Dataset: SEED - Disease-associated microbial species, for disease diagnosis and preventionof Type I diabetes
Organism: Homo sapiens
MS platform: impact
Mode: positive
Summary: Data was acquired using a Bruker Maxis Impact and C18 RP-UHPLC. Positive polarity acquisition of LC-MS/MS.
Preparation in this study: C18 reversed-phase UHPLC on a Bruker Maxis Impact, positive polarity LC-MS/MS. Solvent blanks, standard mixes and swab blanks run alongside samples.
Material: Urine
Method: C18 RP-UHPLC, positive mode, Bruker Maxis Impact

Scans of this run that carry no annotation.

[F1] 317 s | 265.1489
84.9619 463
91.0569 272
105.0722 349
119.0881 244
131.0069 238
135.0833 264
163.0049 334
245.0807 429
249.1534 999
265.1490 810

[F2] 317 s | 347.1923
105.0361 245
109.1038 197
163.0821 161
180.1055 227
245.0768 164
284.2080 131
285.2008 270
345.1742 215
345.2162 275
347.1923 999

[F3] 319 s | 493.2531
125.0992 18
227.1338 22
233.0842 28
249.1177 45
261.1160 32
305.1445 25
490.2981 46
491.2749 158
491.3040 138
493.2527 999

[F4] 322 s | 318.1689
105.0358 86
106.0406 112
138.0963 92
149.0644 158
150.0664 166
180.1069 999
181.1095 111
206.0555 191
224.0655 322
242.0754 398

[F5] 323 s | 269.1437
81.0737 73
95.0878 75
105.0375 202
149.0622 86
197.0209 100
219.0584 101
237.0733 164
249.1536 313
267.1650 999
269.1439 81

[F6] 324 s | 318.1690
105.0353 150
121.0908 74
138.0938 110
149.0627 290
150.0677 207
180.1070 999
181.1092 111
206.0551 173
224.0656 428
242.0770 500

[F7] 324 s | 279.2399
79.0564 103
81.0721 250
95.0881 244
105.0726 120
107.0887 125
119.0885 103
131.0888 120
135.1208 115
224.1308 96
277.1849 999

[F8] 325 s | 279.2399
81.0728 185
93.0722 137
95.0879 151
121.1050 75
133.1049 85
135.1205 88
215.0284 63
217.0833 59
224.1323 85
277.1851 999

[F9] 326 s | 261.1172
93.0708 62
105.0741 74
127.0792 77
147.1222 72
157.1073 62
211.0709 54
215.0317 71
215.0655 102
231.0888 56
261.1156 999

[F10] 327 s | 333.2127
93.0730 129
95.0877 126
105.0372 292
107.0885 126
135.1204 114
149.0639 999
150.0682 137
215.0284 118
331.1961 347
333.2127 421

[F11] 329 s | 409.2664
269.1447 59
335.1975 59
353.2093 73
367.1907 30
371.2233 62
385.1993 41
407.2151 72
407.2491 157
407.3376 36
409.2666 999

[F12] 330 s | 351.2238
107.0897 37
227.0659 33
229.0833 31
245.0782 35
291.2012 193
292.2037 43
333.2180 37
335.1984 124
349.2085 185
351.2237 999
